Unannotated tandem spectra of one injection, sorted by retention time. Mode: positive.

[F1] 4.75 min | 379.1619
379.161 : 100 / 123.044 : 10 / 119.085 : 10 / 343.227 : 9 / 329.211 : 9 / 109.101 : 9 /
343.189 : 9 / 121.101 : 8 / 189.164 : 8 / 145.101 : 8 / 133.101 : 8 / 107.085 : 8 /
361.201 : 8 / 95.085 : 8 / 81.070 : 8 / 147.117 : 8 / 95.049 : 8 / 325.180 : 7 /
221.153 : 7 / 361.238 : 6 / 155.070 : 6 / 159.117 : 6

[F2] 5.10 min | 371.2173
97.101 : 100 / 371.214 : 53 / 141.066 : 31 / 123.080 : 28 / 335.196 : 24 / 165.127 : 24 /
69.070 : 22 / 142.086 : 21 / 282.170 : 21 / 55.054 : 21 / 141.091 : 20 / 115.086 : 19 /
300.180 : 18 / 95.085 : 18 / 161.092 : 17 / 113.096 : 15 / 90.055 : 15 / 264.159 : 14 /
147.065 : 14 / 167.143 : 13 / 140.070 : 11 / 143.081 : 10

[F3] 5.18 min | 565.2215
367.169 : 100 / 565.222 : 76 / 207.099 : 29 / 177.088 : 27 / 547.360 : 15 / 337.159 : 12 /
283.151 : 10 / 491.222 : 8 / 368.172 : 7 / 305.133 : 5 / 485.123 : 4 / 503.225 : 4 /
307.148 : 3 / 429.186 : 3 / 221.114 : 3 / 399.197 : 3 / 253.140 : 3 / 427.190 : 3 /
163.073 : 2 / 261.107 : 2 / 546.348 : 2 / 225.109 : 2

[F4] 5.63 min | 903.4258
463.208 : 100 / 299.088 : 94 / 464.211 : 15 / 300.091 : 7

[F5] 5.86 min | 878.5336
878.533 : 100 / 723.476 : 34 / 769.479 : 10 / 560.414 : 9 / 751.470 : 9 / 493.335 : 9 /
606.419 : 8 / 724.478 : 8 / 860.522 : 7 / 447.330 : 6 / 834.542 : 4 / 275.091 : 4 /
833.514 : 3 / 380.251 : 3 / 656.399 : 3 / 770.483 : 2 / 861.518 : 2 / 610.392 : 2 /
557.366 : 2 / 561.415 : 2 / 752.472 : 2 / 670.451 : 2

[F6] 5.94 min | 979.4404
541.240 : 100 / 461.192 : 64 / 509.214 : 38 / 542.243 : 13 / 462.196 : 9 / 465.184 : 7 /
497.211 : 6 / 510.217 : 5

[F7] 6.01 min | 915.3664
477.166 : 100 / 461.192 : 14 / 478.170 : 13 / 439.211 : 8 / 296.065 : 8 / 69.070 : 6 /
440.214 : 4 / 297.069 : 3 / 275.091 : 3 / 107.049 : 3 / 462.196 : 3 / 163.111 : 2

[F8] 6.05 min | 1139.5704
701.369 : 100 / 702.372 : 15 / 539.318 : 15

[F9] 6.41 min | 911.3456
296.065 : 100 / 312.039 : 91 / 475.150 : 50 / 459.177 : 17 / 297.070 : 14 / 911.357 : 11 /
313.042 : 8 / 476.154 : 7 / 275.091 : 6 / 637.275 : 5 / 69.070 : 4 / 276.094 : 3 /
295.057 : 2 / 163.111 : 2

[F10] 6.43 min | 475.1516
312.039 : 100 / 475.151 : 22 / 313.043 : 11 / 280.081 : 3 / 127.111 : 3 / 69.070 : 2

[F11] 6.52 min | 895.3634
296.065 : 100 / 459.177 : 40 / 297.069 : 12 / 460.180 : 6

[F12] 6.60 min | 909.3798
296.065 : 100 / 473.192 : 25 / 459.177 : 23 / 275.091 : 13 / 297.070 : 13 / 276.094 : 5 /
474.196 : 4 / 69.070 : 4 / 460.180 : 3 / 310.080 : 2 / 163.111 : 2

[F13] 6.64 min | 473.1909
296.065 : 100 / 473.193 : 23 / 297.070 : 14 / 310.081 : 6 / 69.070 : 5 / 121.101 : 3 /
93.070 : 3 / 275.091 : 3 / 163.111 : 3 / 121.065 : 3

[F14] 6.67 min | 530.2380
318.096 : 100 / 336.107 : 51 / 319.100 : 8 / 337.110 : 5 / 290.102 : 3 / 288.086 : 3 /
272.091 : 2

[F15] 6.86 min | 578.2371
366.096 : 100 / 384.107 : 41 / 367.100 : 11 / 91.054 : 9 / 385.110 : 5 / 336.086 : 3 /
320.091 : 2 / 338.101 : 2

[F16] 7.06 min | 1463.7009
743.343 : 100 / 744.347 : 13 / 683.322 : 10 / 441.208 : 8 / 325.125 : 3 / 627.259 : 3

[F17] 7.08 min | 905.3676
275.091 : 100 / 274.083 : 22 / 231.065 : 11 / 276.094 : 8 / 245.080 : 7 / 257.080 : 7 /
69.070 : 7 / 105.033 : 6 / 273.075 : 5 / 202.062 : 5 / 107.049 : 5 / 133.028 : 4 /
119.049 : 4 / 91.054 : 4 / 133.065 : 4 / 185.060 : 4 / 201.054 : 4 / 145.028 : 3 /
147.044 : 3 / 631.287 : 3 / 163.111 : 3 / 111.080 : 2

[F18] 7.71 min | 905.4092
275.091 : 100 / 257.080 : 19 / 711.355 : 17 / 274.083 : 12 / 276.094 : 7 / 69.070 : 5 /
131.049 : 5 / 231.065 : 5 / 163.111 : 5 / 329.210 : 5 / 598.272 : 4 / 107.049 : 3 /
85.028 : 3 / 485.189 : 3 / 109.101 : 3 / 273.075 : 3 / 599.298 : 3 / 121.101 : 3 /
128.070 : 3 / 245.080 : 2 / 631.326 : 2 / 712.358 : 2

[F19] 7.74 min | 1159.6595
445.196 : 100 / 304.117 : 67 / 332.112 : 50 / 558.279 : 46 / 671.363 : 38 / 417.201 : 34 /
399.190 : 22 / 86.096 : 17 / 427.185 : 16 / 643.368 : 15 / 784.445 : 14 / 446.199 : 10 /
314.102 : 10 / 530.285 : 10 / 286.107 : 9 / 227.175 : 8 / 199.180 : 8 / 625.356 : 7 /
512.274 : 7 / 766.435 : 6 / 559.283 : 6 / 672.367 : 6

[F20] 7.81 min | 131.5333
86.096 : 100 / 111.020 : 6 / 103.054 : 5 / 91.054 : 4 / 69.070 : 4 / 71.049 : 4 /
109.065 : 3 / 77.064 : 3

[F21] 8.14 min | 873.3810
275.091 : 100 / 313.070 : 31 / 274.083 : 24 / 231.065 : 9 / 276.094 : 7 / 355.080 : 7 /
557.289 : 6 / 285.075 : 6 / 244.218 : 6 / 69.070 : 5 / 257.080 : 4 / 109.101 : 4 /
269.044 : 4 / 187.148 : 4 / 599.299 : 4 / 202.062 : 4 / 117.070 : 3 / 341.065 : 3 /
297.220 : 3 / 241.049 : 3 / 243.210 : 3 / 314.073 : 3

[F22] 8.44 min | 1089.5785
165.088 : 100 / 195.099 : 64 / 99.080 : 11 / 625.317 : 11 / 163.072 : 10 / 177.088 : 5 /
181.119 : 3 / 109.028 : 3 / 595.307 : 3 / 593.291 : 3 / 166.092 : 2 / 171.065 : 2 /
271.151 : 2 / 241.140 : 2 / 211.130 : 2 / 141.054 : 2

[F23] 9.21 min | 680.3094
465.131 : 100 / 609.260 : 88 / 680.309 : 42 / 412.156 : 38 / 637.292 : 27 / 438.144 : 24 /
610.263 : 20 / 466.134 : 13 / 364.071 : 12 / 440.188 : 11 / 421.141 : 11 / 448.127 : 10 /
442.203 : 9 / 288.052 : 9 / 447.117 : 9 / 336.076 : 8 / 485.222 : 8 / 453.184 : 8 /
483.205 : 8 / 270.040 : 8 / 147.117 : 7 / 391.055 : 7

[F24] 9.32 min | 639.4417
177.088 : 100 / 207.099 : 67 / 607.417 : 24 / 283.151 : 23 / 531.365 : 15 / 437.302 : 12 /
575.391 : 11 / 311.294 : 9 / 253.140 : 9 / 499.338 : 8 / 163.072 : 7 / 639.445 : 6 /
608.423 : 5 / 543.366 : 5 / 178.092 : 5 / 532.366 : 4 / 301.161 : 4 / 467.313 : 4 /
455.314 : 3 / 312.296 : 3 / 469.326 : 3 / 95.085 : 3

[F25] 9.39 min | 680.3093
465.131 : 100 / 609.260 : 92 / 680.309 : 46 / 412.156 : 36 / 637.292 : 29 / 438.144 : 23 /
610.264 : 20 / 421.141 : 13 / 440.189 : 12 / 466.134 : 12 / 364.071 : 11 / 483.206 : 9 /
453.183 : 9 / 288.053 : 9 / 442.203 : 8 / 485.223 : 8 / 336.076 : 8 / 448.127 : 8 /
270.040 : 8 / 147.117 : 7 / 447.118 : 7 / 391.055 : 7

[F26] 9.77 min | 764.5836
311.294 : 100 / 199.133 : 98 / 312.297 : 14 / 120.966 : 11 / 200.136 : 7 / 109.101 : 6 /
67.054 : 5 / 426.237 : 4 / 459.247 : 4 / 309.278 : 4 / 317.222 : 4 / 305.149 : 4 /
389.206 : 4 / 73.028 : 3 / 339.288 : 3 / 81.070 : 3 / 95.085 : 3 / 457.232 : 3 /
345.217 : 3 / 57.070 : 2 / 337.273 : 2 / 428.254 : 2

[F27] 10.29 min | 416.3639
416.364 : 100 / 151.075 : 82 / 191.106 : 26 / 150.067 : 23 / 398.268 : 11 / 152.082 : 10 /
200.091 : 9 / 164.083 : 4 / 177.091 : 4 / 58.065 : 3 / 134.096 : 3 / 156.102 : 3 /
168.102 : 2 / 205.122 : 2 / 399.272 : 2 / 380.257 : 2 / 192.110 : 2 / 122.072 : 2 /
313.173 : 2

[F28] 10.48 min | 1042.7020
459.128 : 100 / 441.117 : 86 / 505.134 : 75 / 395.112 : 71 / 413.122 : 59 / 571.252 : 52 /
515.190 : 51 / 561.195 : 51 / 497.181 : 48 / 367.116 : 41 / 645.324 : 34 / 349.106 : 32 /
469.184 : 32 / 635.268 : 31 / 451.173 : 31 / 431.133 : 31 / 377.101 : 30 / 701.388 : 30 /
691.330 : 29 / 627.315 : 28 / 553.242 : 27 / 321.111 : 25

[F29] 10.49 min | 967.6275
967.625 : 100 / 685.374 : 33 / 523.323 : 8 / 405.136 : 5 / 686.376 : 5 / 347.094 : 4 /
805.577 : 3 / 85.029 : 2 / 97.029 : 2 / 91.040 : 2 / 339.289 : 2 / 95.085 : 1 /
365.104 : 1 / 806.578 : 1 / 524.327 : 1 / 127.040 : 1 / 687.477 : 1 / 81.071 : 1 /
73.029 : 1 / 243.086 : 1 / 109.102 : 1 / 83.086 : 1

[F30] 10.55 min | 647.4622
647.462 : 100 / 493.401 : 34 / 177.052 : 14 / 495.264 : 9 / 494.405 : 8 / 439.203 : 6 /
551.329 : 6 / 383.140 : 5 / 607.391 : 4 / 327.078 : 2 / 57.070 : 2 / 311.293 : 1 /
283.263 : 1

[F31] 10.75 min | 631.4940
474.312 : 100 / 586.437 : 53 / 530.375 : 48 / 418.249 : 32 / 475.315 : 21 / 587.438 : 15 /
531.379 : 13 / 362.187 : 12 / 631.486 : 12 / 419.256 : 6 / 57.070 : 4 / 306.280 : 4

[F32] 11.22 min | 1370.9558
495.265 : 100 / 439.202 : 48 / 663.451 : 47 / 551.327 : 43 / 607.389 : 31 / 496.268 : 29 /
664.455 : 18 / 383.140 : 16 / 552.331 : 14 / 440.205 : 12 / 608.393 : 12 / 708.508 : 6 /
497.271 : 4 / 327.076 : 3 / 665.459 : 3 / 384.143 : 3 / 553.334 : 2

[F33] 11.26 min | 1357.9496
663.451 : 100 / 495.265 : 91 / 551.328 : 52 / 664.455 : 51 / 607.390 : 51 / 439.202 : 38 /
496.269 : 25 / 552.331 : 22 / 608.393 : 20 / 440.206 : 10 / 383.139 : 10 / 694.493 : 5 /
665.456 : 4 / 695.496 : 3 / 609.396 : 3

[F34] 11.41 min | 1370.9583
495.265 : 100 / 663.452 : 62 / 551.328 : 58 / 607.390 : 45 / 439.202 : 40 / 496.268 : 20 /
664.455 : 17 / 552.331 : 15 / 383.140 : 13 / 608.393 : 12 / 708.509 : 10 / 440.205 : 8 /
327.078 : 3 / 665.459 : 2

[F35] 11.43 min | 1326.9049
495.265 : 100 / 439.202 : 60 / 551.328 : 42 / 607.390 : 36 / 496.268 : 34 / 383.140 : 29 /
663.452 : 29 / 440.206 : 17 / 552.331 : 16 / 608.394 : 16 / 664.455 : 14 / 327.077 : 10 /
384.143 : 6 / 497.271 : 2

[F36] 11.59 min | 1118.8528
921.749 : 100 / 1118.855 : 79 / 922.752 : 26 / 220.090 : 19 / 639.494 : 16 / 641.509 : 13 /
321.240 : 13 / 319.223 : 4 / 640.496 : 3 / 920.734 : 3 / 95.083 : 2 / 623.496 : 2 /
642.509 : 2 / 81.068 : 2 / 109.025 : 2

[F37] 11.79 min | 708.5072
495.265 : 100 / 439.202 : 47 / 551.328 : 47 / 607.390 : 44 / 663.452 : 39 / 496.268 : 38 /
608.393 : 22 / 383.140 : 21 / 552.329 : 21 / 664.456 : 14 / 440.206 : 13 / 57.070 : 9 /
497.271 : 7 / 665.460 : 5 / 609.395 : 5 / 151.111 : 5 / 327.078 : 5 / 553.334 : 5 /
384.144 : 2

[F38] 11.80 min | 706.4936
495.265 : 100 / 607.390 : 59 / 551.328 : 53 / 439.202 : 48 / 663.451 : 46 / 496.269 : 28 /
383.140 : 23 / 608.392 : 20 / 664.457 : 19 / 552.332 : 11 / 440.205 : 9 / 57.070 : 6 /
327.077 : 5 / 384.143 : 5 / 607.488 : 2

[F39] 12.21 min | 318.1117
272.080 : 100 / 295.096 : 42 / 290.091 : 30 / 272.854 : 18 / 254.069 : 11 / 318.112 : 11 /
277.085 : 8 / 254.844 : 8 / 295.869 : 7 / 244.859 : 6 / 273.085 : 6 / 313.106 : 5 /
236.057 : 4 / 277.859 : 4 / 271.859 : 4 / 229.074 : 3 / 296.099 : 3 / 84.960 : 3 /
294.874 : 3 / 272.904 : 2

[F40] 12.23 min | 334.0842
293.058 : 100 / 288.052 : 62 / 270.042 : 60 / 334.084 : 47 / 311.068 : 27 / 158.974 : 8 /
294.060 : 7 / 252.031 : 6 / 289.058 : 4 / 287.056 : 4 / 271.047 : 4 / 176.984 : 4 /
292.062 : 2 / 257.080 : 2

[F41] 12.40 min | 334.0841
293.058 : 100 / 288.052 : 63 / 270.042 : 61 / 334.084 : 29 / 311.068 : 25 / 158.974 : 8 /
252.030 : 7 / 294.062 : 6 / 294.039 : 5 / 289.059 : 4 / 176.984 : 4 / 271.047 : 4

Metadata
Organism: Alternaria
Instrument: Q Exactive
Study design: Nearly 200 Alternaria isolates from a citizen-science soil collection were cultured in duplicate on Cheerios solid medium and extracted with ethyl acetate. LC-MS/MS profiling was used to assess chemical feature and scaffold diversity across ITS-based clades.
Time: 3 weeks
Extract: ethyl acetate
Method: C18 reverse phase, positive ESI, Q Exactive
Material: fungal culture extract
Data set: Chemical and Genetic Fungal Diversity
Repository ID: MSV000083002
